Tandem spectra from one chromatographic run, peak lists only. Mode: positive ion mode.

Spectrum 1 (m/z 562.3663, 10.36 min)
238.065/304
252.080/227
255.067/519
269.085/1000
270.091/352
284.100/257
306.128/400
308.144/730
309.152/335
326.162/277

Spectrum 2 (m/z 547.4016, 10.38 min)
293.177/307
294.179/80
311.189/1000
312.195/191
329.200/220

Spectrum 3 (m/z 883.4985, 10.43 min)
221.118/45
255.173/45
311.190/49
437.182/70
498.322/49
534.290/45
627.259/87
628.256/68
881.521/62
883.509/1000

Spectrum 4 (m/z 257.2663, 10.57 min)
102.090/980
116.104/298
121.097/393
130.121/282
135.121/225
149.944/219
150.956/302
166.985/269
172.168/261
257.267/1000

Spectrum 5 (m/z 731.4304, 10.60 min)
184.074/108
207.099/44
266.101/41
400.180/45
453.211/182
454.214/65
519.289/207
520.293/135
729.451/39
731.435/1000

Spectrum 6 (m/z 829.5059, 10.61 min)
308.150/71
333.200/158
374.303/91
485.361/80
501.349/76
519.289/142
551.273/95
747.032/55
827.492/297
829.505/1000

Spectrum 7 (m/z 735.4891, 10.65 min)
162.021/46
165.092/207
179.046/148
233.060/80
308.090/184
454.209/51
605.394/93
732.434/59
733.478/52
735.485/1000

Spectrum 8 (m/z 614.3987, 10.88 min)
241.054/164
263.074/127
277.090/214
278.096/144
295.097/381
309.113/108
332.143/157
334.159/1000
335.165/521
337.168/103

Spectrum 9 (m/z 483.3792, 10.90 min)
183.065/34
189.173/33
203.177/49
231.096/32
321.274/182
322.281/74
338.291/34
481.298/49
481.366/295
483.378/1000

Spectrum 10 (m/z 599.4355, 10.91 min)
319.194/603
320.194/116
337.203/1000
338.206/228

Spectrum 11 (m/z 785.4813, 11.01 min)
125.000/55
184.073/1000
335.170/57
353.179/52
491.259/96
507.254/44
519.278/46
535.288/82
785.482/655

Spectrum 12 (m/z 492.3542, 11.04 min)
161.133/70
192.048/1000
193.050/147
194.050/91
211.076/73
456.327/264
457.336/131
458.333/77
474.340/216
475.335/105

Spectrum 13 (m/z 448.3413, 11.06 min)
136.074/330
137.095/78
149.095/87
165.053/198
165.091/1000
166.098/131
182.082/139
203.111/59
205.122/59

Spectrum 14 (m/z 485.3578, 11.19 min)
149.130/45
181.084/65
221.141/44
253.119/46
265.182/45
321.275/1000
322.284/132
323.289/47
483.380/853
485.361/943

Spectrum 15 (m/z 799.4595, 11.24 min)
184.073/116
331.191/190
451.197/97
484.380/84
491.258/246
492.264/140
701.395/86
781.442/253
797.554/93
799.460/1000

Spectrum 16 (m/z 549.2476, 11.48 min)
200.137/19
206.038/19
313.205/21
335.177/22
383.157/19
462.227/18
490.222/19
491.236/19
521.250/111
549.250/1000

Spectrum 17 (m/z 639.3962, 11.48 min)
177.091/63
181.125/63
274.150/41
276.872/46
311.166/46
529.322/45
547.336/89
548.350/83
621.392/80
639.399/1000

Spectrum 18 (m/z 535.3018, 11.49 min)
95.080/56
98.982/86
240.900/59
253.019/57
263.240/69
277.903/56
281.172/73
533.292/77
533.349/96
535.303/1000

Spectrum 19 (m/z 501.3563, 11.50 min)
137.094/45
175.110/46
237.104/56
247.201/52
248.082/51
498.437/51
499.262/60
499.341/110
499.370/147
501.355/1000

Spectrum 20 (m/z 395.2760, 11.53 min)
142.999/274
145.016/327
148.961/336
170.994/296
173.010/389
174.990/1000
176.989/333
185.011/354
187.026/276
189.006/723

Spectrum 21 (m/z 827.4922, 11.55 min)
189.159/25
292.202/24
331.184/29
332.186/22
519.291/157
520.299/32
549.268/127
550.276/49
825.482/54
827.493/1000

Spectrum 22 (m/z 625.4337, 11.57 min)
477.988/51
540.006/139
558.017/47
622.029/1000
623.032/332

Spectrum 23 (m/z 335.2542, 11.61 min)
107.086/60
149.031/30
214.999/28
295.189/121
313.202/108
331.216/62
335.255/1000

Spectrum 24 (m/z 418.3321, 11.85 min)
136.051/242
137.059/732
138.066/266
150.068/151
175.077/109
177.090/1000
178.093/132
191.106/165
400.332/745
401.336/240

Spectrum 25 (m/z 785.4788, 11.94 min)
184.074/513
317.218/24
485.356/26
491.261/202
492.264/51
535.284/104
536.285/32
783.463/45
783.531/25
785.482/1000

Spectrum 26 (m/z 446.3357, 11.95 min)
149.093/179
150.068/168
151.075/1000
152.079/78
165.091/236
177.089/120
189.089/72
191.107/306
205.123/122
446.332/104

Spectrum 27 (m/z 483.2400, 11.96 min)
181.080/256
187.035/542
202.062/334
204.978/264
217.020/227
237.139/250
319.260/415
339.220/480
481.309/281
481.369/1000

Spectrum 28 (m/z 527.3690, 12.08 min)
149.098/59
155.008/71
191.075/79
197.082/58
237.106/120
243.141/75
339.146/81
397.273/1000
398.274/217
527.372/696

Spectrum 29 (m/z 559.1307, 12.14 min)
197.081/44
223.071/34
227.040/65
228.050/32
281.048/31
287.004/53
299.062/39
301.062/53
357.072/86
559.130/1000

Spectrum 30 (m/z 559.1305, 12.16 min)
223.064/37
225.051/68
226.042/51
227.042/68
287.007/46
299.061/39
301.060/55
357.071/60
358.066/38
559.130/1000

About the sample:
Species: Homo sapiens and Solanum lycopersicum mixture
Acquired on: maXis
Preparation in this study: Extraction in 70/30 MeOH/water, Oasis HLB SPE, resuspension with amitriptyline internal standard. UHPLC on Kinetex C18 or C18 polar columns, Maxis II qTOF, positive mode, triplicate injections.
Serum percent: 0
Material: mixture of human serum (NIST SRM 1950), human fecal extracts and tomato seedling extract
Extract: 70/30 methanol/water, SPE Oasis HLB
Data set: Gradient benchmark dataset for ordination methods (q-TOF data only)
